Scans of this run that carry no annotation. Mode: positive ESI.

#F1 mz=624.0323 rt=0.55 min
393.9686=0.03 455.9862=0.02 475.9921=0.03 477.9879=0.05 540.0050=0.11 558.0139=0.04 622.0286=1.00 624.0322=0.02

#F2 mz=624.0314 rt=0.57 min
393.9692=0.03 455.9854=0.03 475.9915=0.03 477.9878=0.05 540.0046=0.13 558.0154=0.03 622.0289=1.00 624.0321=0.03

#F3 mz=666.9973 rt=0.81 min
287.9414=0.03 393.9662=0.02 476.0000=0.03 477.9903=0.05 478.0576=0.02 540.0029=0.14 541.0195=0.02 557.0461=0.02 558.0156=0.03 622.0271=1.00
622.1136=0.04 623.0305=0.19 624.0320=0.02

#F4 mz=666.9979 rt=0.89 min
289.9431=0.02 349.9686=0.03 353.9570=0.02 393.9693=0.05 455.9873=0.02 475.7352=0.02 477.9884=0.03 520.0002=0.02 540.0064=0.12 558.0170=0.06
602.0216=0.05 622.0251=1.00 622.1506=0.02 623.0316=0.16

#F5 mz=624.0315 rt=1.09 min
393.9694=0.03 455.9848=0.02 475.9916=0.03 477.9877=0.04 540.0049=0.11 558.0143=0.04 622.0291=1.00 624.0311=0.02

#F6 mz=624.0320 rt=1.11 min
393.9713=0.03 415.9709=0.02 455.9855=0.02 475.9919=0.03 477.9876=0.04 540.0044=0.12 558.0145=0.04 622.0289=1.00 624.0311=0.02

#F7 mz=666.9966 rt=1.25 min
248.9758=0.02 295.1451=0.02 329.9607=0.02 331.2220=0.02 393.9686=0.03 475.9854=0.03 477.9900=0.05 540.0024=0.12 541.0125=0.02 558.0163=0.05
582.0159=0.02 621.9280=0.02 622.0274=1.00 622.1257=0.05 623.0289=0.17 624.0336=0.04

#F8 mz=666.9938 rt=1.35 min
329.9552=0.03 455.9909=0.03 475.9864=0.03 477.9932=0.03 540.0079=0.11 558.0132=0.03 602.0195=0.03 622.0265=1.00 622.1120=0.02 623.0288=0.18
624.0320=0.05

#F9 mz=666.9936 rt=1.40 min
120.0083=0.02 267.9339=0.03 393.9677=0.03 395.9604=0.03 413.9735=0.02 415.9733=0.04 455.9857=0.03 477.9876=0.05 519.9859=0.03 540.0026=0.12
558.0136=0.03 559.5774=0.02 582.0150=0.02 602.0181=0.02 622.0265=1.00 622.1279=0.05 623.0298=0.18 624.0260=0.05

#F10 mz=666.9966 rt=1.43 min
113.0778=0.03 125.9887=0.03 223.8064=0.02 249.9821=0.02 268.9564=0.02 393.9696=0.02 415.9669=0.02 455.9865=0.05 475.9875=0.03 476.8758=0.03
477.9864=0.03 482.0204=0.02 540.0049=0.14 558.1346=0.02 580.2471=0.02 622.0273=1.00 623.0280=0.23 624.0296=0.03

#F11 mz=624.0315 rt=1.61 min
393.9692=0.03 413.9758=0.02 455.9851=0.02 475.9919=0.03 477.9881=0.05 540.0051=0.12 558.0142=0.04 622.0291=1.00 624.0311=0.02

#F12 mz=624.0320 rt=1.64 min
331.9527=0.02 393.9686=0.03 455.9867=0.02 475.9926=0.02 477.9881=0.04 540.0052=0.11 558.0142=0.04 622.0288=1.00

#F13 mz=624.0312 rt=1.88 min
393.9697=0.03 413.9758=0.02 415.9717=0.02 455.9857=0.03 475.9923=0.03 477.9882=0.06 540.0047=0.11 558.0150=0.04 622.0289=1.00 624.0311=0.02

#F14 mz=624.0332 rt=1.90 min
393.9699=0.03 415.9711=0.02 455.9857=0.02 475.9922=0.03 477.9873=0.05 540.0048=0.12 558.0146=0.04 622.0289=1.00 624.0312=0.02

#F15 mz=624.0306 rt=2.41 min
331.9519=0.02 393.9690=0.03 413.9750=0.02 415.9711=0.02 455.9854=0.03 475.9920=0.03 477.9873=0.04 540.0043=0.11 558.0138=0.04 622.0287=1.00

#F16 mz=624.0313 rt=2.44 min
393.9687=0.03 413.9748=0.02 415.9706=0.02 455.9864=0.02 475.9925=0.03 477.9876=0.06 540.0046=0.13 558.0142=0.05 622.0287=1.00 624.0333=0.02

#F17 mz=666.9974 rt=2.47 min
212.9130=0.05 230.9279=0.04 263.8145=0.04 393.9725=0.07 395.9638=0.04 455.9993=0.04 470.7624=0.03 475.9979=0.04 477.9867=0.05 490.2513=0.04
508.9062=0.04 540.0055=0.15 540.0477=0.06 558.0155=0.07 622.0279=1.00 622.1834=0.04 623.0307=0.17 624.0421=0.05

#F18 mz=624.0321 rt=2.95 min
393.9692=0.04 455.9856=0.02 475.9923=0.04 477.9885=0.05 540.0051=0.11 558.0148=0.04 622.0289=1.00 624.0309=0.03

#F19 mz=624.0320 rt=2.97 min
393.9695=0.03 455.9859=0.02 475.9932=0.04 477.9885=0.05 540.0044=0.12 558.0150=0.04 622.0287=1.00 624.0327=0.02

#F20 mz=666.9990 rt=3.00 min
136.0603=0.05 240.9080=0.04 394.0241=0.06 413.9753=0.05 455.9821=0.11 477.9930=0.06 488.7210=0.04 502.0597=0.05 540.0078=0.18 558.0073=0.06
559.0115=0.04 602.0197=0.09 602.8140=0.04 622.0287=1.00 622.1296=0.07 622.5135=0.08 623.0307=0.18 624.0287=0.10

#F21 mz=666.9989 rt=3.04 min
192.9420=0.04 199.2016=0.04 235.1213=0.04 371.9733=0.04 406.9478=0.04 408.8186=0.04 415.9708=0.07 418.9819=0.04 455.9888=0.05 475.9949=0.04
496.9063=0.04 540.0123=0.11 541.0078=0.04 602.0243=0.08 621.9133=0.05 622.0266=1.00 622.1430=0.04 623.0270=0.20

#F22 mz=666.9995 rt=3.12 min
152.0600=0.04 166.0014=0.04 250.9145=0.04 340.2326=0.04 349.9549=0.04 393.9677=0.08 395.9635=0.04 409.9528=0.04 433.7730=0.04 478.0967=0.06
539.9988=0.11 541.0127=0.04 558.0109=0.05 602.0187=0.07 622.0262=1.00 622.0950=0.06 623.0272=0.21 624.0325=0.08

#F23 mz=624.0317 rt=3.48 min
331.9522=0.03 393.9688=0.03 413.9752=0.02 415.9719=0.02 455.9860=0.03 475.9930=0.03 477.9876=0.05 540.0048=0.12 558.0138=0.04 622.0286=1.00
624.0310=0.02

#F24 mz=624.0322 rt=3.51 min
393.9698=0.03 413.9752=0.02 455.9853=0.03 475.9913=0.04 477.9872=0.06 540.0046=0.11 558.0139=0.05 622.0287=1.00 624.0312=0.02

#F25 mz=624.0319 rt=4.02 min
393.9686=0.04 415.9712=0.02 455.9864=0.03 475.9937=0.03 477.9875=0.05 540.0051=0.12 558.0150=0.04 622.0283=1.00 624.0314=0.03

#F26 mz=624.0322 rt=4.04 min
393.9698=0.03 413.9771=0.02 455.9868=0.03 475.9915=0.04 477.9883=0.04 540.0046=0.13 541.0060=0.02 558.0139=0.05 622.0291=1.00 624.0320=0.02

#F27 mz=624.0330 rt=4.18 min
331.9520=0.02 393.9699=0.03 413.9748=0.02 415.9706=0.03 455.9857=0.02 475.9914=0.03 477.9884=0.06 540.0048=0.13 558.0144=0.05 622.0286=1.00
624.0321=0.03

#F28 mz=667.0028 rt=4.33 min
112.0467=0.04 129.0980=0.03 159.0910=0.04 207.9536=0.05 225.2245=0.04 270.1023=0.04 375.9637=0.04 415.9734=0.04 475.9917=0.04 477.9895=0.10
540.0058=0.12 621.2250=0.04 622.0281=1.00 622.1338=0.06 622.2622=0.04 623.0292=0.25 623.0892=0.04 624.0342=0.06

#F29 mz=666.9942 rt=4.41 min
125.0180=0.03 162.0480=0.03 176.9717=0.03 357.9316=0.03 365.9106=0.03 381.9255=0.04 439.9971=0.04 443.7744=0.03 455.9806=0.05 475.9800=0.07
476.9870=0.03 540.0055=0.12 593.3302=0.03 607.2195=0.03 619.9573=0.04 622.0250=1.00 623.0325=0.13 644.7892=0.03

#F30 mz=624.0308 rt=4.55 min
393.9702=0.03 415.9722=0.02 455.9849=0.03 475.9914=0.03 477.9883=0.05 540.0048=0.12 558.0147=0.04 622.0290=1.00 624.0327=0.02

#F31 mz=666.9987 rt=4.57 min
152.0625=0.03 206.9687=0.03 250.0924=0.03 269.9357=0.04 288.9326=0.03 290.9330=0.03 312.0455=0.03 338.1717=0.03 411.7420=0.03 455.9809=0.04
477.9856=0.07 524.1987=0.03 540.0043=0.12 558.0191=0.03 567.3540=0.03 602.0153=0.03 622.0260=1.00 623.0286=0.17

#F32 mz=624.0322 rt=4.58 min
331.9540=0.02 393.9688=0.05 413.9764=0.02 455.9865=0.03 475.9921=0.03 477.9879=0.05 540.0060=0.13 558.0155=0.04 622.0291=1.00 624.0317=0.02

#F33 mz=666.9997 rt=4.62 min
120.0782=0.03 125.9889=0.04 126.0916=0.04 132.0828=0.03 155.0850=0.03 201.1341=0.04 213.0891=0.04 323.0042=0.03 373.6702=0.04 393.9696=0.04
452.7513=0.04 452.7809=0.03 477.9973=0.07 525.1629=0.03 540.0082=0.12 541.0126=0.05 622.0273=1.00 623.0336=0.14

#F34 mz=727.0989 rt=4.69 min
110.0708=0.38 120.0827=0.39 130.0823=0.36 147.1104=0.44 221.1065=0.41 226.1171=0.88 243.0807=0.48 332.6601=0.35 348.1898=0.51 398.2513=0.51
405.2056=1.00 536.2477=0.48 537.2485=0.39 646.3594=0.41 647.2768=0.38 674.3596=1.00 698.3473=0.47 698.8420=0.39

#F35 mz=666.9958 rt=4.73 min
153.9138=0.04 182.9770=0.04 228.1093=0.04 296.1434=0.04 312.0454=0.04 318.9408=0.03 452.9245=0.03 477.9852=0.05 481.5759=0.04 496.0209=0.04
502.2069=0.03 540.0002=0.11 558.0244=0.11 602.0068=0.05 603.0098=0.04 622.0280=1.00 622.1316=0.04 623.0295=0.15

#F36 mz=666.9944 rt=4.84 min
152.0699=0.03 199.1232=0.03 226.1513=0.03 248.9150=0.03 315.9305=0.03 348.3617=0.04 352.8466=0.03 355.8775=0.03 381.8060=0.03 413.9772=0.03
475.9958=0.03 496.1360=0.03 526.2419=0.03 540.0066=0.11 558.0167=0.04 602.0093=0.03 622.0275=1.00 623.0296=0.22

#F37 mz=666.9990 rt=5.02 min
120.0865=0.04 129.1080=0.05 136.0780=0.04 170.9188=0.04 213.0860=0.03 215.1261=0.03 444.2227=0.03 455.7803=0.05 455.9789=0.04 477.9982=0.05
540.0022=0.10 558.0081=0.05 558.8119=0.03 602.0240=0.06 621.4034=0.04 622.0276=1.00 623.0296=0.15 624.0212=0.05

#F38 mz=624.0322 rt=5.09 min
393.9704=0.04 413.9754=0.02 455.9852=0.03 475.9921=0.04 477.9871=0.06 540.0049=0.14 558.0142=0.04 622.0289=1.00 624.0316=0.03

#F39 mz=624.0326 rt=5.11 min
393.9702=0.03 415.9713=0.02 455.9867=0.03 475.9936=0.03 477.9890=0.05 540.0049=0.13 558.0157=0.04 622.0287=1.00 624.0311=0.02

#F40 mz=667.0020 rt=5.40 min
155.1172=0.07 213.0815=0.07 226.1563=0.05 229.1284=0.06 233.1658=0.06 250.0957=0.06 358.1786=0.06 477.9859=0.11 524.1489=0.06 528.7233=0.06
531.1248=0.09 540.0014=0.08 558.0201=0.07 584.3685=0.06 602.0265=0.06 622.0276=1.00 623.0291=0.22 624.0289=0.05

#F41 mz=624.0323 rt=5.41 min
393.9698=0.03 415.9713=0.02 455.9856=0.03 475.9932=0.04 477.9876=0.06 540.0053=0.13 541.0068=0.02 558.0152=0.04 622.0290=1.00 624.0343=0.02

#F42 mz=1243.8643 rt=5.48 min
110.0696=0.20 129.0992=0.34 185.0889=0.19 216.0945=0.23 238.1169=0.23 256.1281=0.19 292.0771=0.19 305.0969=0.35 357.1770=0.28 408.1068=0.30
431.1387=0.30 450.1981=0.18 465.1248=1.00 466.1297=0.16 467.1305=0.19 485.2318=0.21 536.1658=0.41 537.1655=0.19

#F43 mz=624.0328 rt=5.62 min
331.9527=0.02 393.9698=0.04 455.9864=0.03 475.9928=0.03 477.9878=0.05 540.0045=0.11 558.0152=0.05 622.0286=1.00 624.0309=0.03

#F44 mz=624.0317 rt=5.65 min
393.9692=0.04 413.9736=0.02 455.9865=0.03 475.9930=0.03 477.9878=0.05 540.0046=0.16 558.0147=0.04 622.0287=1.00 624.0311=0.03

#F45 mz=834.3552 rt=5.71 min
120.0820=0.64 129.1018=1.00 136.0750=0.30 159.0893=0.17 186.1220=0.17 200.1359=0.19 215.1025=0.17 216.0996=0.18 229.1191=0.37 240.1327=0.20
266.1227=0.17 316.0953=0.26 401.1965=0.21 621.3144=0.19 654.3489=0.20 710.4214=0.17 737.8608=0.23 791.9106=0.22

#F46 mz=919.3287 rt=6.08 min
120.0811=0.94 129.1021=0.83 130.0635=0.45 132.0791=0.27 136.0742=0.23 157.0944=0.25 159.0902=1.00 160.0932=0.37 185.1638=0.22 215.1370=0.23
225.1019=0.20 233.0955=0.28 249.1569=0.24 263.1011=0.20 276.2106=0.20 288.1342=0.32 316.1310=0.29 773.3513=0.32

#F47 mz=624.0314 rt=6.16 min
331.9522=0.03 393.9707=0.04 413.9750=0.03 455.9860=0.03 475.9919=0.04 477.9876=0.06 540.0037=0.14 541.0081=0.02 558.0152=0.05 622.0287=1.00
624.0318=0.02

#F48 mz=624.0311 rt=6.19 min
331.9518=0.02 393.9704=0.04 415.9710=0.03 455.9849=0.03 475.9922=0.03 477.9878=0.05 540.0052=0.14 558.0162=0.05 622.0292=1.00 624.0303=0.02

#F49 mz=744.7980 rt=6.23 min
110.0702=0.22 120.0785=0.56 121.0823=0.25 129.1019=1.00 130.0634=0.50 132.0798=0.21 136.0753=0.50 137.0774=0.21 157.0923=0.36 159.0912=0.91
170.0585=0.28 187.0730=0.23 187.1023=0.30 198.1289=0.23 237.1355=0.21 260.1358=0.23 277.1178=0.25 714.3141=0.26

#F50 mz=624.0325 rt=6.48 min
331.9521=0.03 393.9693=0.03 413.9750=0.02 415.9719=0.03 455.9861=0.03 475.9919=0.04 477.9885=0.05 540.0051=0.14 558.0154=0.05 622.0287=1.00
624.0327=0.02

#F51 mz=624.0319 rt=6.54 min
393.9691=0.03 455.9872=0.02 475.9930=0.03 477.9886=0.05 540.0043=0.12 558.0168=0.04 622.0296=1.00 624.0322=0.03

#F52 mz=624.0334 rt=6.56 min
393.9697=0.04 413.9756=0.03 415.9721=0.02 455.9861=0.04 475.9920=0.04 477.9884=0.07 540.0056=0.13 558.0161=0.04 622.0296=1.00 624.0327=0.03

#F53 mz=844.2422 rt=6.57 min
102.0539=0.21 120.0800=0.47 129.1019=1.00 130.1090=0.23 136.0757=0.29 155.0864=0.23 167.0827=0.26 171.1453=0.19 186.1233=0.32 215.0998=0.30
215.1346=0.20 222.1548=0.19 228.1677=0.20 240.1755=0.23 243.1456=0.19 371.1515=0.19 483.2240=0.22 560.8209=0.22

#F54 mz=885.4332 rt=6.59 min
104.0573=0.37 110.0686=0.48 120.0800=0.61 129.1019=1.00 136.0723=0.80 153.1013=0.30 159.0920=0.59 198.0814=0.32 201.1248=0.30 215.0885=0.30
215.1403=0.29 226.0824=0.31 227.0996=0.30 259.1128=0.29 268.1637=0.31 342.1604=0.30 586.2237=0.37 721.4215=0.30

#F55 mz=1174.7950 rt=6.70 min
120.0798=0.76 129.1014=1.00 136.0762=0.37 187.0696=0.36 201.1231=0.30 213.0877=0.27 216.0991=0.34 249.1252=0.28 356.1434=0.35 400.1828=0.30
659.3766=0.26 716.4401=0.35 823.5154=0.27 824.0077=0.47 824.5069=0.37 939.5518=0.29 1047.0908=0.43 1047.5981=0.42

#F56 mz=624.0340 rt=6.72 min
331.9526=0.02 393.9702=0.04 413.9765=0.02 415.9716=0.02 455.9863=0.03 475.9927=0.04 477.9877=0.06 540.0051=0.13 558.0140=0.05 622.0287=1.00

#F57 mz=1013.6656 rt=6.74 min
104.0527=0.18 120.0799=1.00 121.0833=0.17 129.1006=0.57 136.0758=0.18 172.0686=0.17 173.1313=0.19 197.1287=0.22 216.0984=0.17 243.1347=0.21
244.0918=0.18 249.1230=0.18 258.1631=0.17 300.1647=0.17 373.1825=0.17 716.9385=0.20 773.4687=0.16 889.0200=0.18

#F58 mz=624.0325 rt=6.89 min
393.9686=0.04 413.9770=0.02 455.9863=0.02 475.9926=0.03 477.9881=0.05 540.0048=0.12 558.0166=0.04 622.0288=1.00

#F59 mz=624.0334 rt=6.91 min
331.9524=0.02 393.9696=0.03 413.9753=0.03 415.9717=0.03 455.9869=0.03 475.9933=0.03 477.9883=0.05 540.0049=0.12 541.0060=0.02 558.0145=0.04
622.0288=1.00 624.0310=0.03

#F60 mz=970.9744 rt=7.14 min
102.0596=0.28 120.0792=0.63 129.1022=1.00 130.0642=0.36 136.0765=0.59 157.1324=0.26 159.0915=0.75 160.0915=0.29 169.0944=0.37 199.1059=0.46
201.1266=0.35 227.1001=0.42 269.1647=0.26 311.2072=0.26 318.1808=0.33 328.1124=0.41 330.1729=0.27 570.2939=0.38

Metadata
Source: Homo sapiens
Instrument: maXis
Preparation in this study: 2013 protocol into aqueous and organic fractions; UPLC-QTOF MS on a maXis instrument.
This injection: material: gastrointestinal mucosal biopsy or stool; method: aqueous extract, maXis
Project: Human dataset
